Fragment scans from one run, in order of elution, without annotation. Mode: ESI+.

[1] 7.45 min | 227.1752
"MZ","Abund"
"83.1092","4"
"96.0915","5"
"100.0918","100"
"110.0675","7"
"127.0520","25"
"139.0610","37"
"184.9510","3"
"185.8707","2"
"192.0854","3"
"209.1340","2"

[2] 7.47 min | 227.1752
"MZ","Abund"
"96.0948","14"
"110.0481","19"
"117.1473","23"
"122.1123","4"
"127.0958","76"
"128.1309","5"
"139.0659","100"
"183.9790","2"
"184.8826","9"
"186.0363","7"
"191.1317","2"
"192.2238","8"
"209.0429","6"

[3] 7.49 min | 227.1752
"MZ","Abund"
"83.0714","6"
"96.0981","5"
"100.1150","100"
"110.0587","8"
"117.1073","9"
"122.1123","3"
"127.0476","27"
"139.0515","36"
"184.9868","3"
"185.8789","3"
"192.1515","3"
"209.1835","2"

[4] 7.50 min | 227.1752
"MZ","Abund"
"83.0514","5"
"96.1163","5"
"100.0804","100"
"110.0745","7"
"127.0962","29"
"128.1093","2"
"138.9956","37"
"184.8953","7"
"185.8835","4"
"192.1810","2"

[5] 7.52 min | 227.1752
"MZ","Abund"
"83.0567","4"
"96.1148","4"
"100.1244","100"
"110.0277","8"
"117.1509","11"
"127.0476","24"
"139.0721","41"
"184.9069","10"
"185.8586","6"
"191.0886","2"
"192.1273","2"

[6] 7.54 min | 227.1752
"MZ","Abund"
"96.0529","5"
"100.0817","100"
"110.1014","8"
"117.0864","7"
"127.0677","32"
"139.0394","33"
"154.8881","3"
"184.9217","10"
"185.9393","11"
"191.0756","4"
"192.1418","3"
"209.1614","3"

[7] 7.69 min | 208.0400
"MZ","Abund"
"107.9074","3"
"123.0347","3"
"124.1544","3"
"125.1236","3"
"147.1445","5"
"147.9843","5"
"151.0434","5"
"160.9573","100"
"162.1860","6"
"163.0136","14"
"164.1172","5"
"165.0996","12"
"167.0019","44"
"174.9808","6"
"175.9556","2"
"177.2165","5"
"177.9821","11"
"179.2204","2"

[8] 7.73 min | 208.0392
"MZ","Abund"
"119.1512","2"
"131.1324","5"
"133.0529","7"
"145.1204","2"
"149.0920","2"
"160.9641","100"
"161.9272","12"
"163.1497","14"
"164.0488","5"
"165.0062","4"
"165.9298","22"
"167.0735","50"
"167.8770","2"
"171.0014","3"
"172.0992","3"
"176.0777","5"
"178.8893","18"
"180.1306","3"

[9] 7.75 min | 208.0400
"MZ","Abund"
"117.0142","3"
"131.1752","4"
"144.0819","2"
"147.0035","2"
"149.0463","8"
"149.9963","5"
"151.1080","7"
"161.0049","100"
"162.0759","11"
"163.0081","9"
"164.0705","6"
"165.0383","13"
"166.0297","25"
"166.8345","60"
"168.1210","3"
"177.9703","7"
"178.9673","5"
"184.9955","2"

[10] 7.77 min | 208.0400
"MZ","Abund"
"133.1267","4"
"137.1371","3"
"145.1537","4"
"147.1628","4"
"149.0977","4"
"151.1739","3"
"152.1314","4"
"160.9460","100"
"162.0629","11"
"163.0363","3"
"165.0362","7"
"165.9739","24"
"166.8585","59"
"167.9669","6"
"170.0556","2"
"175.0949","3"
"179.1620","9"
"180.1456","3"

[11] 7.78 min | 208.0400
"MZ","Abund"
"126.0782","5"
"133.1060","7"
"136.8810","5"
"147.0006","7"
"150.9651","10"
"152.0321","6"
"153.1965","6"
"161.0019","99"
"162.0942","10"
"163.0597","17"
"164.1361","5"
"164.9786","13"
"166.0515","45"
"166.8975","100"
"167.9683","9"
"175.1406","7"
"179.1107","9"
"180.1356","6"

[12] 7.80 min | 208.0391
"MZ","Abund"
"127.1581","4"
"133.1045","3"
"144.9748","3"
"147.1041","5"
"149.0543","7"
"149.9272","5"
"150.9598","4"
"160.9816","100"
"162.0681","7"
"163.0493","10"
"163.9738","9"
"164.9583","17"
"166.0494","32"
"166.8399","79"
"167.9230","4"
"176.0126","4"
"178.9789","6"
"180.2047","4"

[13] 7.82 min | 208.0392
"MZ","Abund"
"89.0820","3"
"145.1315","2"
"147.1093","5"
"148.8952","3"
"151.0346","7"
"152.1985","3"
"160.9721","100"
"162.0732","8"
"163.1160","6"
"164.1585","3"
"165.0496","7"
"166.0659","20"
"166.8830","49"
"167.9041","3"

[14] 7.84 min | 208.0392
"MZ","Abund"
"139.1026","2"
"148.0689","2"
"149.1281","2"
"151.1109","3"
"152.9272","2"
"160.9701","100"
"161.9374","6"
"163.0999","7"
"164.0976","3"
"164.9685","8"
"165.8385","12"
"166.9999","37"
"168.0042","7"
"179.0711","9"
"179.9252","6"

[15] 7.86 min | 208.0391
"MZ","Abund"
"72.9804","2"
"124.8703","2"
"133.1464","7"
"147.1672","2"
"151.1144","4"
"152.0860","2"
"160.9359","100"
"162.0571","9"
"163.0323","7"
"165.0333","6"
"165.9023","22"
"167.9010","3"
"175.0430","3"
"178.9340","10"
"181.1697","2"
"184.1214","2"

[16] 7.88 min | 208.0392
"MZ","Abund"
"73.0510","3"
"131.1241","7"
"133.0908","5"
"145.0471","6"
"146.0433","4"
"147.1013","4"
"152.0767","2"
"160.9998","100"
"162.1213","7"
"163.1172","9"
"165.0641","10"
"166.9434","51"
"167.9827","5"
"178.2272","8"
"179.1255","3"

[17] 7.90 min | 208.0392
"MZ","Abund"
"151.0923","8"
"160.9853","100"
"162.0509","6"
"162.9486","13"
"164.9310","3"
"165.9598","25"
"166.8169","47"
"167.9881","5"
"174.8058","3"
"177.8452","3"
"178.8492","7"
"185.1768","2"

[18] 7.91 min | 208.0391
"MZ","Abund"
"133.0293","3"
"145.1584","3"
"147.1813","6"
"151.1307","7"
"152.1489","3"
"160.9802","100"
"161.9999","15"
"162.9631","10"
"164.1528","5"
"165.1903","16"
"166.0457","34"
"166.8620","71"
"168.0919","4"
"172.8895","3"
"178.8471","9"
"179.9598","4"
"180.9893","6"

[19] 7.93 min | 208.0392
"MZ","Abund"
"124.1635","3"
"126.0538","2"
"131.0962","4"
"132.1214","2"
"145.0739","3"
"148.9835","3"
"154.1488","2"
"160.9921","100"
"161.9209","10"
"163.0500","7"
"165.0782","6"
"165.9930","21"
"166.8645","65"
"167.9585","4"
"176.9716","3"
"178.1750","3"
"178.9833","11"

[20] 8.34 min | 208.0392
"MZ","Abund"
"137.1638","2"
"146.9977","7"
"148.0801","3"
"161.0003","29"
"162.0974","8"
"163.1057","3"
"164.0665","100"
"165.0679","83"
"166.0551","19"
"166.8972","20"
"167.8363","2"
"180.0425","4"

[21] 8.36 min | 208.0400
"MZ","Abund"
"145.1671","3"
"147.0686","8"
"151.1461","3"
"160.9688","22"
"162.0232","8"
"162.9663","3"
"164.0958","100"
"165.1129","70"
"166.0006","14"
"166.9204","21"
"178.9000","2"
"179.9935","5"

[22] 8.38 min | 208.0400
"MZ","Abund"
"133.1424","2"
"147.0970","8"
"147.9695","2"
"151.1384","4"
"160.9691","35"
"161.9992","9"
"163.0464","7"
"164.0873","100"
"165.0775","67"
"166.0558","20"
"166.9534","23"
"178.8587","5"
"180.1736","3"

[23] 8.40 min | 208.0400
"MZ","Abund"
"131.0510","2"
"145.0965","2"
"147.1277","7"
"160.9564","41"
"162.0262","13"
"162.9518","5"
"164.1105","100"
"165.0141","84"
"165.9779","20"
"166.8136","34"
"179.1850","4"
"180.1350","3"

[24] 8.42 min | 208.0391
"MZ","Abund"
"133.0103","4"
"145.0210","4"
"147.0808","9"
"150.9453","5"
"152.0201","3"
"156.1557","3"
"160.9730","57"
"162.0434","11"
"163.0482","9"
"164.0859","100"
"165.0550","71"
"166.0887","24"
"166.8506","34"
"175.1523","4"
"178.2007","4"
"179.0774","3"
"180.0378","3"

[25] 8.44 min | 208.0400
"MZ","Abund"
"89.1166","3"
"130.9826","5"
"137.1720","2"
"144.9747","2"
"147.0896","12"
"148.0776","3"
"160.9580","79"
"162.1299","12"
"162.9739","8"
"164.0648","100"
"165.0203","79"
"166.0311","23"
"166.8082","52"
"172.1582","2"
"175.0259","3"
"177.1066","2"
"178.9167","4"
"179.9757","5"

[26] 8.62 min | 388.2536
"MZ","Abund"
"133.0697","100"
"175.1215","3"
"177.0859","73"
"195.2221","4"
"221.0722","24"
"239.1939","9"
"265.0615","18"
"283.1447","38"
"309.0853","5"
"327.1202","44"
"345.8513","2"
"346.8526","7"
"353.0500","17"

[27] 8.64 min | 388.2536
"MZ","Abund"
"131.1086","2"
"133.0641","100"
"175.0242","3"
"177.0064","78"
"195.1127","3"
"221.0453","22"
"239.0602","8"
"264.9755","20"
"283.0728","34"
"309.1619","4"
"327.0929","41"
"346.8968","2"
"353.0417","14"

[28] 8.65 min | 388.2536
"MZ","Abund"
"131.1352","4"
"133.0888","100"
"175.1331","3"
"177.0471","72"
"195.1921","3"
"221.0855","25"
"239.1231","7"
"265.0470","18"
"283.0598","42"
"309.0915","4"
"327.0803","38"
"346.8812","5"
"353.1064","17"

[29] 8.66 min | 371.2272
"MZ","Abund"
"131.1116","3"
"133.0685","100"
"174.9771","4"
"177.0435","67"
"195.0482","4"
"221.0021","18"
"239.1962","8"
"265.0491","12"
"283.0571","31"
"309.0663","2"
"327.1151","37"
"328.9186","3"
"329.8219","6"

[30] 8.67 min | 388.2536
"MZ","Abund"
"131.0765","2"
"133.0598","100"
"175.0522","3"
"177.0957","71"
"195.0972","4"
"221.1105","19"
"239.0790","6"
"265.0417","17"
"283.0687","36"
"309.1183","6"
"327.0957","39"
"340.8452","2"
"346.8371","6"
"353.0615","15"

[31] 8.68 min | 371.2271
"MZ","Abund"
"131.1446","2"
"133.0468","100"
"175.0354","3"
"177.0995","64"
"195.1066","2"
"221.0375","16"
"239.1360","7"
"265.0969","10"
"283.0421","28"
"309.1091","3"
"325.2419","2"
"327.1563","34"
"328.9959","3"
"330.0313","5"

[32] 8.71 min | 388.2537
"MZ","Abund"
"133.0494","100"
"175.1536","6"
"177.0995","73"
"220.9802","20"
"264.8132","6"
"265.3232","11"
"270.9721","7"
"283.1489","39"
"309.1836","7"
"327.2460","42"
"341.1179","6"
"342.9187","9"
"345.8445","17"
"346.8044","43"
"347.8443","20"
"351.0025","6"
"353.0999","16"
"360.2996","5"

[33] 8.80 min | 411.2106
"MZ","Abund"
"127.1174","6"
"139.0430","26"
"151.0898","10"
"273.0721","2"
"277.1296","100"
"278.0626","10"

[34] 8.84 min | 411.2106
"MZ","Abund"
"127.0778","5"
"139.0811","24"
"151.0539","10"
"273.1145","3"
"277.1337","100"
"278.0674","11"
"369.9422","2"

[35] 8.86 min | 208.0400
"MZ","Abund"
"131.1281","5"
"133.1187","3"
"136.0958","4"
"146.1441","3"
"146.9648","8"
"151.1438","9"
"152.0884","6"
"160.1593","3"
"161.0658","100"
"161.9245","5"
"163.0368","12"
"164.0881","12"
"165.0591","19"
"166.0630","37"
"166.9019","74"
"167.8313","10"
"171.0719","4"
"180.1295","6"

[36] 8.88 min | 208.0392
"MZ","Abund"
"89.1221","2"
"119.0543","3"
"131.0448","6"
"150.9399","7"
"151.9563","4"
"160.9471","77"
"162.0510","9"
"163.1488","6"
"164.1786","13"
"164.9724","11"
"165.9570","45"
"166.8262","100"
"175.0945","3"
"178.2191","12"
"178.9907","11"
"180.0995","3"
"181.2013","3"
"187.7720","4"

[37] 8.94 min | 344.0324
"MZ","Abund"
"243.0963","9"
"261.2840","5"
"265.0600","4"
"270.7664","5"
"278.0720","5"
"280.0165","5"
"280.9160","7"
"284.2122","6"
"297.1714","4"
"297.9658","8"
"300.1467","13"
"301.0056","4"
"301.9971","20"
"302.8780","100"
"306.9567","8"
"311.6614","10"
"313.7111","16"
"314.9070","12"

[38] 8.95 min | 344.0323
"MZ","Abund"
"226.0499","7"
"240.1824","10"
"240.9706","5"
"243.1153","10"
"277.9696","5"
"288.1802","5"
"296.8298","13"
"297.9356","6"
"299.1265","4"
"299.8135","5"
"301.8516","44"
"303.0110","100"
"305.1746","8"
"307.0714","5"
"307.9992","11"
"314.0824","7"
"314.8357","14"
"317.3640","6"

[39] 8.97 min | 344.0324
"MZ","Abund"
"133.0408","7"
"239.9353","11"
"243.1031","13"
"244.2095","9"
"248.2616","7"
"248.9638","6"
"259.2510","12"
"271.0770","7"
"280.9247","6"
"297.0689","11"
"298.8776","7"
"299.8321","16"
"301.0959","11"
"301.9412","36"
"302.8628","100"
"303.7393","6"
"307.1541","7"
"316.2588","7"

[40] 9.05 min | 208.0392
"MZ","Abund"
"127.1708","3"
"131.1112","4"
"132.0310","3"
"134.8703","4"
"146.9907","28"
"149.0890","6"
"151.1199","8"
"158.9859","4"
"160.8907","100"
"162.1135","9"
"162.9076","11"
"164.1786","4"
"165.1076","12"
"166.0362","39"
"166.8032","85"
"167.8635","10"
"179.1049","14"
"180.0711","3"

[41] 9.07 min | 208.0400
"MZ","Abund"
"133.0541","6"
"135.0979","9"
"147.0728","75"
"148.1084","7"
"148.9830","2"
"150.9207","5"
"160.9620","100"
"161.9261","10"
"162.8994","11"
"164.1441","5"
"164.9950","18"
"166.0146","34"
"166.9118","76"
"167.8423","4"
"173.0556","7"
"175.0269","10"
"178.1026","5"
"178.9899","5"

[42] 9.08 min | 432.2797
"MZ","Abund"
"133.0676","64"
"175.0191","4"
"177.0293","48"
"221.0270","24"
"223.1876","4"
"237.0806","5"
"239.0750","8"
"264.9408","14"
"267.0555","100"
"268.1321","12"
"283.2050","8"
"309.0615","18"
"327.0507","35"
"352.9667","5"
"371.1112","34"
"390.8464","2"
"397.0681","16"

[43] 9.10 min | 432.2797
"MZ","Abund"
"131.1288","4"
"133.0620","97"
"175.1517","5"
"177.0679","80"
"195.1215","3"
"220.9958","35"
"223.0433","8"
"237.2323","5"
"239.1111","11"
"265.0720","21"
"267.1017","100"
"268.1716","13"
"283.0710","11"
"309.0291","29"
"327.1523","49"
"353.0795","6"
"371.1580","55"
"397.0898","21"

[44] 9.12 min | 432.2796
"MZ","Abund"
"131.1251","3"
"133.0727","96"
"175.1068","3"
"177.0441","70"
"218.9731","2"
"220.9771","38"
"223.1827","4"
"237.1176","3"
"239.1077","9"
"265.0250","23"
"267.0628","100"
"268.1361","14"
"283.1067","14"
"309.0173","33"
"327.1813","55"
"353.2008","4"
"371.1012","58"
"397.0499","20"

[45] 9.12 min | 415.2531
"MZ","Abund"
"131.0586","4"
"133.1007","100"
"175.1357","4"
"177.0195","60"
"195.1706","4"
"221.1082","23"
"222.9747","3"
"239.0340","6"
"264.9183","15"
"283.1187","10"
"301.0558","5"
"302.0750","11"
"309.1273","12"
"327.0598","34"
"353.0103","2"
"371.1340","36"
"373.8494","4"

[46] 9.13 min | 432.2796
"MZ","Abund"
"133.0563","69"
"175.0907","4"
"177.0886","53"
"195.1294","3"
"218.9935","2"
"221.0079","26"
"223.0142","4"
"237.0747","6"
"239.1239","11"
"265.0273","17"
"267.0923","100"
"268.1058","15"
"283.1713","8"
"308.9968","21"
"327.0864","32"
"353.2014","3"
"371.0985","38"
"397.0241","14"

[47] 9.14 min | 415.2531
"MZ","Abund"
"130.9879","4"
"133.0195","100"
"177.0596","77"
"195.0687","5"
"219.0896","3"
"221.0002","28"
"223.0767","5"
"239.1543","8"
"265.1873","16"
"283.1609","11"
"300.9995","5"
"302.1385","15"
"309.0514","14"
"327.1294","40"
"353.0656","7"
"368.9736","3"
"371.0648","32"
"373.8492","9"

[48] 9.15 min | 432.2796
"MZ","Abund"
"133.0780","27"
"175.1237","2"
"177.0494","21"
"220.9671","11"
"237.1249","5"
"239.1054","5"
"265.0304","7"
"267.0944","100"
"268.0662","14"
"283.0998","3"
"309.0617","9"
"327.1145","16"
"353.1160","3"
"371.0919","17"
"396.9858","6"

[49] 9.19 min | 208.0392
"MZ","Abund"
"127.0133","6"
"131.0521","4"
"133.0435","4"
"147.0582","37"
"149.0145","3"
"151.1076","10"
"161.0070","100"
"162.0436","5"
"163.1803","3"
"164.1240","11"
"165.2018","7"
"166.0383","40"
"167.0956","49"
"168.0866","4"
"177.2065","9"
"178.2201","4"
"178.9938","8"
"180.1774","6"

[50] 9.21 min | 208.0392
"MZ","Abund"
"130.9516","5"
"133.0164","4"
"137.0456","4"
"138.1336","4"
"147.0763","20"
"151.1724","10"
"156.1054","4"
"160.9989","100"
"162.0049","10"
"163.1194","4"
"164.0294","9"
"165.1266","14"
"166.0632","54"
"166.8567","99"
"168.0858","6"
"174.9924","4"
"179.1554","6"
"188.0753","4"

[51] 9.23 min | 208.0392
"MZ","Abund"
"126.1509","3"
"127.0410","3"
"147.1753","12"
"148.0711","3"
"148.9126","4"
"151.1483","4"
"160.9839","94"
"162.0538","6"
"162.9590","5"
"165.0504","9"
"165.9728","31"
"166.8523","100"
"175.1794","5"
"178.0061","5"
"179.0782","4"
"185.1508","4"

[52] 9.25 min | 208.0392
"MZ","Abund"
"127.1361","5"
"131.1004","11"
"147.0386","11"
"149.0797","7"
"151.0490","7"
"153.0828","4"
"160.9874","100"
"161.9396","19"
"163.0896","16"
"164.1689","10"
"165.0140","10"
"165.9594","49"
"166.8540","81"
"176.9793","6"
"178.2022","5"
"179.0285","7"
"180.0268","6"
"186.0130","4"

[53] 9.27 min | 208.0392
"MZ","Abund"
"88.9251","5"
"127.0519","5"
"140.1424","4"
"144.9763","5"
"147.0630","8"
"148.0206","4"
"151.0616","6"
"160.9797","100"
"162.1283","14"
"163.0800","4"
"164.1564","7"
"164.8612","5"
"166.0043","42"
"166.8719","79"
"167.8105","4"
"176.0766","3"
"179.1384","9"
"180.1141","5"

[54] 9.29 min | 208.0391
"MZ","Abund"
"125.9886","3"
"127.1318","3"
"131.0884","2"
"133.0661","4"
"147.1399","10"
"148.9313","6"
"151.1458","2"
"152.0975","2"
"160.9991","95"
"162.0512","12"
"163.1594","10"
"164.0232","6"
"165.0409","8"
"165.9978","41"
"166.8853","100"
"176.1957","7"
"176.9487","3"
"184.2348","5"

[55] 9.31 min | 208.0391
"MZ","Abund"
"127.1251","11"
"133.1574","4"
"151.1901","6"
"160.9456","100"
"162.0322","10"
"163.1505","6"
"164.1909","4"
"165.1563","7"
"165.9526","29"
"166.9276","84"
"167.9244","4"
"175.9716","3"
"178.0607","4"
"178.7938","16"

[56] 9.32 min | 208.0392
"MZ","Abund"
"127.1573","8"
"133.1279","3"
"134.1224","3"
"145.1052","3"
"147.0144","5"
"148.9822","4"
"151.0347","5"
"160.9989","98"
"162.0078","9"
"163.0294","10"
"164.1660","4"
"165.0254","8"
"165.9669","55"
"166.8452","100"
"175.0423","7"
"178.1507","12"
"179.1399","4"
"184.9355","4"

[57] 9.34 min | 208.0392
"MZ","Abund"
"107.0572","3"
"127.1238","11"
"131.0983","9"
"133.1011","10"
"145.1658","5"
"147.1066","8"
"160.9472","100"
"161.9765","14"
"162.9173","20"
"164.1537","13"
"165.0183","9"
"166.0226","53"
"166.7942","94"
"167.8381","7"
"172.0981","3"
"175.0489","6"
"179.1958","8"
"180.1878","6"

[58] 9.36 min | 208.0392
"MZ","Abund"
"121.1426","3"
"131.1349","4"
"147.1187","8"
"151.0372","10"
"156.9490","3"
"160.9930","100"
"162.0859","9"
"163.0672","4"
"164.0867","14"
"165.0854","16"
"166.0067","51"
"166.8488","96"
"167.9654","5"
"172.9274","3"
"174.8786","3"
"178.8394","6"
"180.0926","8"

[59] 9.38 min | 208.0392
"MZ","Abund"
"107.0759","4"
"131.0637","8"
"133.0524","13"
"135.1163","4"
"147.0429","13"
"149.0387","3"
"150.1206","4"
"161.0107","99"
"162.1137","8"
"163.1190","11"
"164.0890","16"
"165.0967","4"
"165.9861","34"
"166.8988","100"
"167.9335","6"
"179.0123","12"
"180.1022","5"
"181.1749","3"

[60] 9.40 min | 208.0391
"MZ","Abund"
"116.9917","3"
"133.0436","3"
"145.1407","5"
"146.9891","5"
"148.1238","4"
"151.0663","5"
"160.9828","100"
"162.0812","9"
"162.9884","7"
"164.0340","7"
"164.9991","7"
"166.0163","33"
"166.8337","67"
"179.0443","7"
"187.2212","2"

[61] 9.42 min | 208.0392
"MZ","Abund"
"133.0422","3"
"145.0307","6"
"147.1396","5"
"148.9524","3"
"151.0678","6"
"160.9732","97"
"161.9879","12"
"163.0576","14"
"164.9561","13"
"166.0453","42"
"166.8773","100"
"167.8347","6"
"174.9854","6"
"178.8318","12"

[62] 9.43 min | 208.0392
"MZ","Abund"
"89.0949","6"
"107.0420","4"
"122.9663","3"
"125.0791","3"
"127.0186","14"
"135.9989","4"
"137.1403","5"
"147.0327","13"
"148.1415","4"
"151.0676","8"
"152.1503","3"
"161.0390","100"
"161.9799","13"
"163.1308","8"
"165.0682","17"
"165.9903","59"
"166.9365","83"
"175.8553","4"

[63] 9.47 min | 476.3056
"MZ","Abund"
"175.1205","12"
"177.0694","100"
"219.0870","6"
"221.0715","39"
"223.1332","5"
"239.1192","11"
"265.0660","40"
"267.1455","4"
"283.1623","14"
"309.1318","36"
"317.0270","9"
"318.0002","4"
"327.1414","19"
"353.1946","30"
"371.1712","72"
"397.1292","9"
"415.1383","72"
"441.2178","33"

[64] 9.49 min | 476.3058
"MZ","Abund"
"175.0299","11"
"177.0449","100"
"179.1884","4"
"219.0201","4"
"221.0810","51"
"223.0272","9"
"239.1433","11"
"265.0007","64"
"267.0063","4"
"283.1090","14"
"309.0459","41"
"317.1750","3"
"327.1169","24"
"353.0879","36"
"371.2033","69"
"397.1805","9"
"415.1385","67"
"441.0945","26"

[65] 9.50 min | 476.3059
"MZ","Abund"
"175.1075","11"
"177.0773","100"
"195.1596","3"
"219.0747","5"
"220.9729","52"
"223.0757","6"
"239.1400","9"
"264.9751","52"
"267.2213","3"
"283.0689","24"
"309.0501","39"
"327.0393","23"
"353.0080","41"
"371.1421","76"
"396.9666","12"
"415.1430","74"
"415.7438","3"
"441.1060","24"

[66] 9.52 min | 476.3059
"MZ","Abund"
"175.0375","10"
"177.0625","100"
"179.1677","4"
"219.0685","3"
"221.0029","48"
"223.0986","8"
"239.0545","10"
"265.0366","48"
"267.2023","5"
"283.1176","15"
"309.0074","35"
"317.0891","4"
"327.1735","21"
"353.0276","38"
"371.1196","78"
"397.0786","10"
"415.1807","75"
"441.1504","23"

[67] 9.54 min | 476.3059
"MZ","Abund"
"175.1076","10"
"177.0809","100"
"195.2475","2"
"219.0680","5"
"221.0640","53"
"223.2511","5"
"239.1735","12"
"265.0250","47"
"267.0506","7"
"283.1863","13"
"309.1150","34"
"317.0827","5"
"327.2031","20"
"353.0245","32"
"371.1742","74"
"397.2025","15"
"415.1532","79"
"441.0582","29"

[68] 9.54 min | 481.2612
"MZ","Abund"
"238.9303","17"
"256.9978","30"
"282.0590","14"
"315.1390","94"
"316.0751","100"
"317.1810","16"
"368.9383","16"
"375.8051","12"
"398.9974","11"
"413.3274","17"
"415.3198","15"
"433.6756","13"
"434.9261","43"
"435.8583","52"
"437.0909","45"
"444.1882","15"
"445.2680","20"
"448.2791","19"

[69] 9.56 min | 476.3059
"MZ","Abund"
"175.1040","8"
"177.0388","100"
"221.0898","51"
"239.0460","11"
"265.0449","40"
"267.2328","4"
"283.0543","14"
"309.1064","29"
"316.9661","15"
"318.1559","5"
"327.2474","21"
"353.0244","35"
"363.1264","3"
"371.1243","79"
"397.0165","19"
"415.1757","71"
"430.8382","3"
"441.0288","28"

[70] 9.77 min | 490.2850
"MZ","Abund"
"177.1577","20"
"190.9465","15"
"221.0167","16"
"235.1503","40"
"265.0932","15"
"267.0531","21"
"278.9876","36"
"309.0118","15"
"323.0304","33"
"367.0557","23"
"371.2932","11"
"379.1122","10"
"385.1150","15"
"411.1687","13"
"427.0345","26"
"429.1365","20"
"454.9983","100"
"490.2856","11"

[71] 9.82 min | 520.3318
"MZ","Abund"
"175.0341","11"
"177.0637","86"
"221.0280","57"
"223.1176","9"
"239.1422","7"
"265.0074","57"
"267.0738","7"
"283.1750","19"
"309.0706","52"
"311.1564","5"
"327.1324","14"
"353.0468","35"
"371.1306","31"
"397.0803","38"
"415.1559","77"
"441.2207","9"
"459.1788","100"
"485.0114","37"

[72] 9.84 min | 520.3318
"MZ","Abund"
"175.0782","12"
"177.0352","100"
"220.9902","63"
"223.0321","10"
"239.0822","19"
"265.0975","56"
"267.1339","7"
"283.0881","18"
"309.0629","62"
"310.9812","6"
"327.0989","21"
"353.1221","41"
"371.1424","31"
"397.0710","45"
"415.1642","89"
"441.1292","13"
"459.2031","76"
"485.0550","40"

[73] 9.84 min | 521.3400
"MZ","Abund"
"175.1082","11"
"177.0672","100"
"221.0601","67"
"223.1274","11"
"239.1162","11"
"265.0355","60"
"283.0481","21"
"309.0820","61"
"327.1537","20"
"353.0630","48"
"371.1227","25"
"397.0797","44"
"415.1656","83"
"416.2164","19"
"441.0648","14"
"459.1629","90"
"460.1840","17"
"485.0454","36"

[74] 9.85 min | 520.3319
"MZ","Abund"
"175.0595","12"
"177.0722","100"
"219.0124","11"
"221.0567","61"
"223.1309","11"
"239.1825","11"
"264.9982","74"
"267.0518","9"
"283.0952","22"
"309.0621","71"
"327.1082","21"
"353.1124","49"
"371.1140","22"
"397.1061","52"
"415.1425","91"
"441.1174","16"
"459.1519","97"
"485.1294","39"

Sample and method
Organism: Thalassiosira pseudonana
Instrument: Thermo Scientific LTQ FT Ultra
Method: reverse phase LC, LTQ FT Ultra, ESI positive
Extract: 90:10 water:acetonitrile
Dataset: MetaboLights MTBLS144 - GNPS Dissolved organic matter produced by Thalassiosira pseudonana
Repository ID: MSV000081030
